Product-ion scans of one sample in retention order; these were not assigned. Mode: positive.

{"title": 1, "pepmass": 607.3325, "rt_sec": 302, "data": {"166.085": 100,"291.168": 33,"273.157": 27,"148.075": 27,"180.102": 14,"200.093": 12,"167.084": 8,"303.169": 7,"182.081": 7,"106.064": 6,"357.131": 6,"345.136": 6,"473.569": 6,"231.146": 6,"293.935": 5,"447.242": 5,"286.107": 5,"139.008": 5,"228.134": 5,"417.053": 5}}

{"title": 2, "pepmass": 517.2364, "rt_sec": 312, "data": {"142.938": 100,"162.113": 19,"395.255": 12,"517.229": 11,"144.932": 5,"396.250": 4,"181.930": 4,"123.040": 3,"142.845": 3,"160.950": 3,"219.104": 3,"237.109": 3,"239.093": 3}}

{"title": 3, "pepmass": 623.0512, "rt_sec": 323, "data": {"540.006": 100,"477.989": 35,"558.017": 33,"475.994": 24,"393.969": 20,"455.988": 16,"331.954": 12,"415.973": 11,"413.976": 11,"541.006": 10,"351.961": 7,"478.985": 7,"457.983": 5,"353.954": 5,"416.963": 5,"559.022": 4,"289.943": 4}}

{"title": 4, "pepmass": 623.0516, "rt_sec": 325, "data": {"540.006": 100,"477.989": 41,"558.018": 32,"475.991": 20,"455.988": 19,"393.971": 18,"415.972": 13,"541.011": 12,"413.978": 9,"331.955": 8,"289.942": 6,"457.985": 6,"351.958": 5,"353.953": 5,"478.989": 5,"559.016": 5}}

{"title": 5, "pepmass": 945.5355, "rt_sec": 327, "data": {"357.279": 100,"358.285": 23,"375.287": 12,"359.282": 8,"339.270": 5,"376.293": 5,"340.274": 4,"215.179": 3,"767.573": 2}}

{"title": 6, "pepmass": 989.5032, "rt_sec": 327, "data": {"517.221": 100,"909.510": 41,"518.218": 22,"535.227": 21,"397.271": 20,"910.512": 19,"398.281": 14,"615.183": 11,"892.502": 10,"519.205": 7,"886.490": 6,"887.512": 6,"911.503": 5,"249.145": 5,"519.246": 5}}

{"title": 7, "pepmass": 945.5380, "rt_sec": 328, "data": {"357.276": 100,"375.288": 17,"358.282": 15,"339.267": 10,"177.130": 6,"376.300": 6,"473.251": 4,"345.038": 4,"359.280": 4}}

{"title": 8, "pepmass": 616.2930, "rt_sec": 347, "data": {"493.192": 100,"540.000": 98,"395.225": 91,"413.244": 67,"477.986": 46,"222.880": 43,"511.213": 37,"455.990": 30,"396.230": 27,"413.971": 27,"164.923": 24,"393.972": 24,"558.024": 24,"494.198": 23,"475.998": 22,"142.938": 22,"195.960": 22,"177.946": 20,"397.227": 19,"290.924": 19,"477.930": 18,"179.110": 17,"351.962": 16,"175.145": 16,"197.078": 15,"331.954": 15,"337.125": 14,"414.243": 14,"415.980": 14,"538.017": 14}}

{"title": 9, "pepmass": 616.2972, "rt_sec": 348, "data": {"395.229": 100,"477.993": 87,"540.003": 84,"164.919": 81,"494.194": 41,"233.081": 33,"475.998": 33,"415.968": 29,"558.013": 29,"281.136": 23,"395.983": 21,"393.968": 19,"529.396": 19}}

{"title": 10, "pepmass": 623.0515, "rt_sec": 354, "data": {"540.007": 100,"477.989": 35,"558.019": 32,"393.969": 23,"475.994": 20,"455.987": 19,"415.972": 14,"541.009": 13,"413.975": 13,"331.952": 9,"351.959": 6,"457.991": 6,"289.942": 6,"125.992": 6,"353.954": 5,"373.959": 4}}

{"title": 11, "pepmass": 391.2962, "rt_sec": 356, "data": {"309.257": 100,"145.101": 98,"149.132": 39,"199.148": 35,"215.179": 33,"159.117": 30,"201.164": 30,"213.162": 29,"355.262": 28,"105.069": 28,"147.116": 28,"133.101": 26,"310.261": 25,"107.085": 25,"337.251": 22,"119.085": 20,"185.132": 19,"146.105": 17,"161.133": 17,"157.101": 16,"121.101": 15,"95.085": 15,"143.085": 14,"131.085": 14,"227.179": 13,"171.116": 12,"91.054": 11,"109.100": 11,"319.241": 11,"173.132": 10,"227.143": 10,"93.070": 10,"187.149": 10,"175.148": 10,"81.070": 10,"356.267": 9}}

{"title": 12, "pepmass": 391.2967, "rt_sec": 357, "data": {"145.101": 100,"309.257": 94,"199.148": 40,"355.263": 32,"149.132": 31,"147.117": 31,"133.102": 30,"159.117": 29,"201.163": 27,"213.163": 27,"215.180": 26,"105.069": 24,"107.085": 22,"337.253": 22,"227.179": 21,"310.262": 20,"119.085": 16,"93.070": 15,"146.104": 15,"95.086": 15,"185.133": 15,"187.147": 15,"173.132": 14,"161.131": 13,"121.101": 13,"135.117": 12,"109.100": 12,"171.116": 11,"227.141": 11,"245.153": 10,"131.084": 10,"253.196": 9,"157.101": 9,"175.148": 8,"356.265": 8,"211.146": 8}}

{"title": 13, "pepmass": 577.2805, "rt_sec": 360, "data": {"495.210": 100,"397.240": 62,"415.252": 60,"513.221": 48,"398.244": 21,"136.920": 20,"496.213": 20,"433.263": 17,"416.260": 17,"514.227": 10,"163.148": 9,"331.058": 8,"154.930": 7,"317.029": 7,"219.064": 7,"495.155": 6,"281.006": 6,"261.112": 6,"386.099": 6,"413.127": 6,"203.179": 5,"461.222": 5,"197.077": 5,"377.097": 5}}

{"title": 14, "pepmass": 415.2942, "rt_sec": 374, "data": {"357.278": 100,"358.281": 56,"175.147": 54,"395.224": 51,"109.102": 47,"396.231": 42,"107.085": 41,"95.085": 40,"135.115": 40,"413.240": 38,"121.099": 37,"101.062": 29,"85.063": 28,"147.119": 27,"161.136": 27,"119.086": 26,"215.179": 26,"108.086": 25,"261.182": 24,"133.101": 23,"199.146": 22,"81.071": 21,"207.141": 21,"209.079": 21,"339.168": 21,"195.138": 20,"83.086": 20,"149.131": 19}}

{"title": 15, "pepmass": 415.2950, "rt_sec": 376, "data": {"357.276": 100,"358.280": 70,"135.118": 69,"413.238": 68,"149.134": 57,"121.100": 53,"396.228": 47,"247.168": 44,"261.186": 44,"395.222": 37,"107.085": 32,"175.151": 31,"215.177": 30,"189.162": 27,"209.153": 27,"229.199": 26,"209.079": 22,"92.062": 21,"131.082": 20,"185.131": 20,"81.072": 19,"189.127": 19,"211.149": 19,"235.172": 19,"187.151": 18}}

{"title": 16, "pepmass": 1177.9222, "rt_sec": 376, "data": {"785.595": 100,"357.279": 99,"786.594": 56,"375.289": 51,"358.283": 20,"787.594": 13,"376.292": 12,"767.586": 12,"393.303": 7,"768.581": 6,"359.285": 3,"788.599": 3,"339.273": 2}}

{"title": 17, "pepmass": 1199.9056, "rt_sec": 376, "data": {"415.282": 100,"807.575": 89,"808.579": 43,"416.284": 22,"809.575": 12,"433.297": 5,"417.294": 4,"810.567": 3}}

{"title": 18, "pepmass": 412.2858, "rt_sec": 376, "data": {"357.278": 100,"358.284": 21,"339.266": 11,"321.259": 11,"121.102": 8,"243.209": 8,"135.118": 7,"215.180": 6,"195.138": 5,"175.147": 5,"262.192": 5,"359.285": 5,"123.042": 5,"247.173": 5,"263.202": 4,"149.132": 4,"409.343": 4,"229.194": 4,"221.152": 4,"395.226": 4,"211.148": 4,"181.115": 3,"248.174": 3,"203.176": 3,"161.130": 3,"93.067": 3,"375.303": 3,"159.117": 3,"197.075": 3,"311.137": 3,"163.146": 3,"119.086": 3,"225.155": 3,"147.112": 3,"397.307": 3}}

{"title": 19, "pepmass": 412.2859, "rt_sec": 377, "data": {"357.280": 100,"358.282": 25,"195.140": 11,"163.150": 11,"105.067": 10,"275.199": 10,"189.168": 9,"215.182": 9,"247.162": 9,"201.166": 9,"107.085": 8,"321.256": 8,"339.268": 8,"109.101": 7,"216.182": 7,"207.135": 7,"193.122": 6,"209.078": 6,"249.184": 6,"229.166": 6,"397.318": 6,"395.223": 6,"221.155": 6,"243.208": 6,"135.115": 5,"99.043": 5,"111.076": 5,"409.193": 5,"410.351": 5}}

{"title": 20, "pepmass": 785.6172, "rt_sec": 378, "data": {"357.278": 100,"358.283": 30,"355.263": 22,"373.272": 14,"339.268": 10,"356.263": 5,"337.255": 5,"247.171": 4,"374.278": 4,"375.287": 4,"243.215": 4,"340.270": 3,"376.296": 3,"215.179": 2,"235.133": 2,"201.167": 2,"338.257": 2}}

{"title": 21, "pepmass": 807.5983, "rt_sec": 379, "data": {"413.266": 100,"415.281": 38,"414.269": 34,"416.284": 11,"433.292": 7}}

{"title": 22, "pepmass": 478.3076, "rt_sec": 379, "data": {"306.279": 100,"307.282": 39,"435.247": 20,"429.236": 13,"430.232": 11,"447.245": 10,"415.275": 10,"413.242": 9,"98.058": 9,"437.264": 9,"395.232": 8,"449.255": 8,"432.248": 8,"436.248": 8,"431.246": 7,"448.255": 7,"123.041": 7,"308.286": 6,"95.084": 6,"139.074": 5,"279.063": 5,"306.130": 5,"243.139": 4,"228.180": 4}}

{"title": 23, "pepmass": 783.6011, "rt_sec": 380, "data": {"357.278": 100,"355.262": 36,"358.280": 25,"373.274": 16,"339.266": 9,"337.255": 8,"356.265": 6,"338.257": 5,"375.294": 5,"359.284": 4,"374.284": 4,"321.252": 3,"123.040": 3,"229.193": 3,"357.230": 2,"181.124": 2}}

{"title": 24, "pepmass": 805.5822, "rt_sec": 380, "data": {"413.265": 100,"415.283": 40,"414.271": 33,"416.285": 11,"357.279": 3}}

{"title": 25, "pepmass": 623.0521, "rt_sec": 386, "data": {"540.006": 100,"477.988": 42,"558.019": 26,"455.990": 19,"393.972": 19,"415.971": 14,"413.977": 13,"475.992": 13,"541.008": 11,"351.960": 8,"331.952": 8,"559.022": 6,"416.960": 6}}

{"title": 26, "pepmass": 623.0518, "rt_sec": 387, "data": {"540.006": 100,"477.991": 34,"558.018": 32,"475.993": 16,"393.970": 15,"415.971": 14,"541.012": 13,"455.991": 11,"413.981": 10,"331.953": 9,"457.985": 7,"351.957": 7,"559.022": 5,"289.945": 5,"353.960": 5,"478.993": 5,"125.991": 4}}

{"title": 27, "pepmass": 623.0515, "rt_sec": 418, "data": {"540.007": 100,"477.991": 43,"558.018": 28,"475.993": 20,"455.989": 19,"393.970": 18,"331.955": 10,"541.010": 10,"413.977": 10,"415.976": 10,"351.962": 7,"289.942": 6,"457.986": 5,"333.948": 4}}

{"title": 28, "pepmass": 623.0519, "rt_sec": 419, "data": {"540.006": 100,"477.991": 32,"558.016": 29,"455.988": 26,"393.971": 22,"475.993": 18,"413.976": 13,"541.008": 11,"415.972": 11,"331.955": 7,"351.958": 7,"457.985": 7,"269.936": 5,"289.946": 4}}

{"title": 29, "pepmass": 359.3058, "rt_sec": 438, "data": {"135.116": 100,"95.085": 87,"107.086": 61,"149.132": 60,"109.101": 58,"93.069": 48,"163.149": 40,"121.100": 39,"81.070": 36,"105.069": 31,"147.117": 31,"195.139": 25,"119.084": 24,"91.054": 22,"161.132": 21,"177.162": 21,"159.114": 20,"235.169": 18,"133.100": 18,"131.087": 16,"163.112": 15,"175.148": 15,"145.100": 14,"209.157": 14,"181.121": 14,"177.126": 13,"115.075": 13,"149.094": 11,"148.120": 11,"123.082": 10,"136.121": 10,"135.080": 10,"123.116": 10,"151.111": 10,"245.226": 10,"67.053": 9}}

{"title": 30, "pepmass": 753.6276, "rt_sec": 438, "data": {"359.294": 100,"360.298": 33,"341.284": 19,"249.185": 9,"149.133": 9,"223.169": 6,"361.302": 6,"263.202": 6,"195.139": 6,"177.164": 6,"163.148": 6,"323.271": 5,"121.100": 5,"169.121": 4,"181.122": 4,"135.115": 4,"245.225": 4,"209.155": 4,"342.286": 4,"205.156": 3,"237.184": 3,"95.085": 3,"217.196": 3,"167.106": 3,"189.163": 3,"231.214": 3,"151.111": 3,"191.177": 2,"151.148": 2,"303.229": 2,"357.282": 2,"324.276": 2}}

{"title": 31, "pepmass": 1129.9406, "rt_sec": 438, "data": {"359.294": 100,"360.298": 34,"341.282": 12,"753.602": 8,"735.595": 5,"736.597": 5,"754.612": 5,"361.301": 4,"342.287": 3,"169.122": 3,"717.591": 3,"263.201": 2,"277.214": 2}}

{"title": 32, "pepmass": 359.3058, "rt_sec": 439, "data": {"135.116": 100,"93.069": 68,"95.085": 66,"107.086": 62,"81.070": 59,"121.101": 56,"109.101": 55,"149.132": 54,"119.085": 35,"133.101": 30,"163.147": 30,"181.122": 20,"161.130": 17,"195.139": 17,"67.054": 17,"147.114": 16,"123.115": 15,"122.102": 14,"217.197": 14,"136.120": 14,"323.272": 13,"249.184": 13,"145.101": 13,"163.111": 13,"177.126": 12,"105.068": 12,"79.054": 11,"167.107": 11,"179.106": 10,"85.068": 10,"159.117": 10,"173.133": 10,"149.094": 9,"134.103": 9,"153.093": 8,"175.107": 8}}

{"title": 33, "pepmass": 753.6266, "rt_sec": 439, "data": {"359.295": 100,"360.296": 32,"341.284": 21,"163.149": 8,"323.274": 7,"263.198": 7,"177.161": 7,"135.115": 7,"149.131": 6,"245.228": 6,"109.099": 5,"249.185": 5,"195.138": 5,"235.171": 5,"209.152": 4,"277.213": 4,"217.198": 4,"223.171": 4,"203.177": 4,"237.187": 3,"121.100": 3,"95.085": 3,"181.124": 3,"289.217": 3,"151.111": 3,"191.178": 3,"342.283": 3,"231.212": 3,"189.163": 3,"167.103": 2,"361.302": 2,"303.240": 2,"175.146": 2,"151.150": 2,"123.118": 2}}

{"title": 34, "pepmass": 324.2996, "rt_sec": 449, "data": {"81.069": 100,"95.085": 75,"67.054": 37,"93.070": 29,"91.054": 25,"79.053": 23,"109.101": 21,"62.061": 15,"119.087": 15,"107.086": 14,"306.280": 12,"133.103": 12,"121.101": 11,"83.087": 9,"105.069": 9,"69.069": 9,"99.044": 8,"307.273": 6,"97.064": 6,"82.073": 6,"147.117": 6,"98.060": 6,"137.097": 6,"161.133": 5,"112.073": 5,"135.118": 5,"151.149": 4}}

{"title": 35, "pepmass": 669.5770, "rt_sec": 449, "data": {"346.270": 100,"345.235": 34,"347.272": 27,"123.042": 8,"237.110": 5,"181.084": 4,"438.170": 4,"249.107": 4,"251.130": 4,"121.033": 3,"348.268": 3,"666.442": 3,"191.115": 3,"195.063": 3}}

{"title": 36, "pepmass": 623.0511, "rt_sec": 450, "data": {"540.005": 100,"477.990": 45,"558.018": 32,"323.256": 26,"393.969": 16,"415.971": 16,"455.986": 15,"475.994": 13,"413.974": 12,"541.005": 10,"331.956": 8,"351.957": 6,"559.023": 6,"291.937": 5,"457.987": 5,"354.946": 5,"416.956": 4}}

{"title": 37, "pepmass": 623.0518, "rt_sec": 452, "data": {"540.008": 100,"477.989": 36,"558.015": 31,"393.968": 19,"455.988": 17,"475.994": 15,"415.973": 13,"541.006": 11,"413.978": 11,"457.980": 9,"323.257": 9,"331.949": 8,"373.965": 6,"289.942": 6,"351.961": 5,"353.954": 5,"395.965": 5,"269.934": 4,"478.992": 4}}

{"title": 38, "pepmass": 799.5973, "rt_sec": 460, "data": {"355.263": 100,"356.262": 25,"727.521": 15,"373.271": 15,"237.108": 9,"795.559": 9,"245.157": 8,"253.106": 8,"123.041": 7,"492.801": 7,"327.174": 6,"319.233": 5,"181.081": 5,"763.560": 5,"213.163": 5}}

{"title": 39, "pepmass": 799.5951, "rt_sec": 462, "data": {"355.263": 100,"356.264": 21,"373.275": 17,"727.521": 7,"728.537": 6,"745.548": 6,"796.556": 5,"709.526": 4,"729.531": 4,"319.237": 3,"746.545": 3,"353.247": 3,"181.080": 3,"123.042": 3,"374.287": 3,"267.121": 2,"338.258": 2,"309.167": 2,"337.260": 2,"404.194": 2,"367.170": 2}}

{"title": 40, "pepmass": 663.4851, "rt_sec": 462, "data": {"399.287": 100,"551.327": 97,"342.886": 86}}

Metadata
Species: Homo sapiens
MS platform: maXis
Material: feces
Clinical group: Crohn's disease
Project: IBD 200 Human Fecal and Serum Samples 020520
